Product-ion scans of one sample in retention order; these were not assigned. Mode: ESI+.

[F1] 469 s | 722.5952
236.1333 16; 442.3480 8; 460.3592 42; 461.3617 12; 480.3632 4; 498.3759 17; 499.3799 4; 719.5815 70; 720.5854 39; 722.5947 100

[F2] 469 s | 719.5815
236.1346 12; 364.2791 4; 442.3457 7; 460.3586 41; 461.3621 7; 480.3686 3; 498.3765 16; 717.4460 3; 717.5412 4; 719.5813 100

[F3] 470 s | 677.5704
140.9919 2; 194.0832 3; 195.1204 2; 364.2769 2; 383.1999 1; 409.2244 2; 418.3181 2; 674.5055 8; 675.5486 7; 677.5715 100

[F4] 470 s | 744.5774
130.0627 15; 461.2011 12; 484.3583 31; 657.5068 100; 658.5107 48; 670.5375 20; 741.4511 12; 741.5627 30; 742.5793 13; 744.5798 73

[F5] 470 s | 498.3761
105.0440 4; 137.0313 4; 144.0784 6; 236.1334 100; 237.1362 14; 337.2650 5; 365.0987 6; 480.3609 14; 496.3606 5; 498.3746 58

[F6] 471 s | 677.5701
140.9923 2; 158.0593 2; 194.0810 2; 326.2566 2; 364.2757 2; 409.2298 5; 456.3279 2; 674.5094 6; 675.5444 6; 677.5698 100

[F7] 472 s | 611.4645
176.0852 2; 282.2679 1; 310.2997 2; 311.3012 1; 331.2146 8; 332.2142 2; 365.1035 1; 609.3475 3; 609.4867 2; 611.4638 100

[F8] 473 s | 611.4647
282.2684 5; 310.3009 3; 327.3240 2; 331.2159 11; 332.2152 3; 365.0950 2; 409.2324 3; 608.4154 3; 609.4243 4; 611.4637 100

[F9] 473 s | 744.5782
130.0618 10; 484.3614 24; 657.5073 100; 658.5119 38; 659.5139 13; 670.5406 12; 671.5433 7; 741.4386 9; 741.5697 8; 744.5753 67

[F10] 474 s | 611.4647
140.9934 4; 176.0879 2; 331.2140 15; 332.2171 3; 335.1736 2; 365.0964 2; 409.2303 4; 608.4197 7; 609.4213 5; 611.4650 100

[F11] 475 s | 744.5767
84.0506 7; 222.1170 9; 484.3577 22; 657.5078 100; 658.5110 68; 659.5148 16; 670.5394 16; 671.5458 9; 741.4514 12; 744.5776 71

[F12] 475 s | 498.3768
123.0181 5; 184.9616 3; 197.0587 3; 236.1336 100; 237.1369 9; 365.0973 8; 480.3623 9; 495.2514 3; 496.3634 9; 498.3740 56

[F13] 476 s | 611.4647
140.9921 42; 331.2141 27; 333.2286 16; 335.1709 17; 409.2275 43; 608.4215 64; 608.4941 15; 609.3473 14; 609.4184 47; 611.4625 100

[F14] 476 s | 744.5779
130.0629 6; 484.3599 19; 657.5059 100; 658.5095 55; 659.5164 9; 670.5441 13; 671.5426 7; 741.4427 7; 741.5497 10; 744.5771 71

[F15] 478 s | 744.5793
130.0613 8; 484.3589 27; 485.3617 8; 657.5073 100; 658.5109 40; 659.5098 14; 670.5372 18; 741.4468 9; 741.5693 8; 744.5764 69

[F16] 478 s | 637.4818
123.0163 4; 327.1786 4; 337.2240 4; 359.2070 19; 360.2143 4; 634.4583 4; 635.3615 4; 635.4461 5; 635.4936 7; 637.4791 100

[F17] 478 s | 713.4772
140.9929 25; 325.2064 24; 411.2411 32; 443.2338 37; 595.4734 38; 617.4559 100; 618.4564 47; 673.5754 63; 711.5151 20; 713.4824 94

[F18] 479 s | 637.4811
95.0187 4; 122.0698 4; 176.0457 3; 310.2986 7; 337.2228 4; 359.2101 24; 365.0947 6; 634.5015 6; 635.5015 10; 637.4805 100

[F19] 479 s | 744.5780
130.0623 6; 484.3579 25; 657.5074 100; 658.5098 38; 659.5203 6; 670.5397 15; 671.5410 6; 741.4401 10; 741.5801 8; 744.5752 65

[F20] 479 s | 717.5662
236.1349 19; 460.3581 64; 498.3763 22; 595.4720 20; 617.4537 46; 618.4545 25; 673.5773 15; 714.4749 14; 715.4316 20; 717.5639 100

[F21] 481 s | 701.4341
140.9917 5; 365.1002 9; 410.2314 4; 637.4797 17; 638.4849 5; 645.3678 100; 646.3698 46; 647.3744 10; 699.5442 5; 699.6195 4

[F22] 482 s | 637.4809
183.0460 4; 301.2084 4; 310.3050 4; 337.2650 9; 357.2289 5; 634.4407 4; 635.3532 5; 635.4583 10; 635.5367 4; 637.4833 100

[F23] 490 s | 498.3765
181.0626 7; 184.9624 6; 236.1345 100; 237.1364 12; 365.0979 17; 480.3684 10; 481.3673 6; 495.2447 5; 496.3640 6; 498.3762 44

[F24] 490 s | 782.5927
184.0535 11; 415.2744 6; 695.5223 100; 696.5269 47; 697.5300 9; 708.5531 15; 709.5567 7; 723.5228 3; 782.5921 63

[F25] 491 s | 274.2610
88.0460 10; 102.0651 5; 105.0430 4; 106.0594 12; 212.2259 3; 230.2314 4; 233.1158 3; 254.2326 4; 256.2498 20; 274.2612 100

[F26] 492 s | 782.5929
184.0535 11; 393.2961 4; 415.2776 8; 695.5248 100; 696.5271 48; 697.5340 10; 708.5575 15; 709.5558 6; 782.5925 59

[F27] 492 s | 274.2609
71.0545 3; 88.0458 14; 102.0634 6; 106.0572 10; 212.2190 4; 233.1171 4; 254.2330 7; 256.2486 35; 257.2487 6; 274.2606 100

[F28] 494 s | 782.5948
184.0540 14; 393.2940 3; 415.2768 5; 695.5247 100; 696.5294 44; 697.5309 10; 708.5547 12; 709.5583 7; 723.5889 3; 782.5941 55

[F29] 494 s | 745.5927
484.3590 15; 485.3633 5; 657.5087 47; 658.5138 18; 659.5095 4; 670.5399 7; 701.6067 10; 702.6117 5; 743.6246 5; 745.5970 100

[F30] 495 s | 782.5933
184.0531 21; 415.2727 7; 639.4962 6; 695.5229 100; 696.5271 52; 697.5305 11; 708.5562 15; 709.5623 8; 722.5986 6; 782.5950 66

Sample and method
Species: Cortinarius bolderensis
MS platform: impact HD
Study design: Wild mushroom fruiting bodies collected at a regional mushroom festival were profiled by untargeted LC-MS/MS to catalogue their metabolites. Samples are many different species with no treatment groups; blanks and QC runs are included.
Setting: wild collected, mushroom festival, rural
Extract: methanol
Material: mushroom fruiting body tissue
Project: Mount Pisgah Mushrooms 2019 Samples
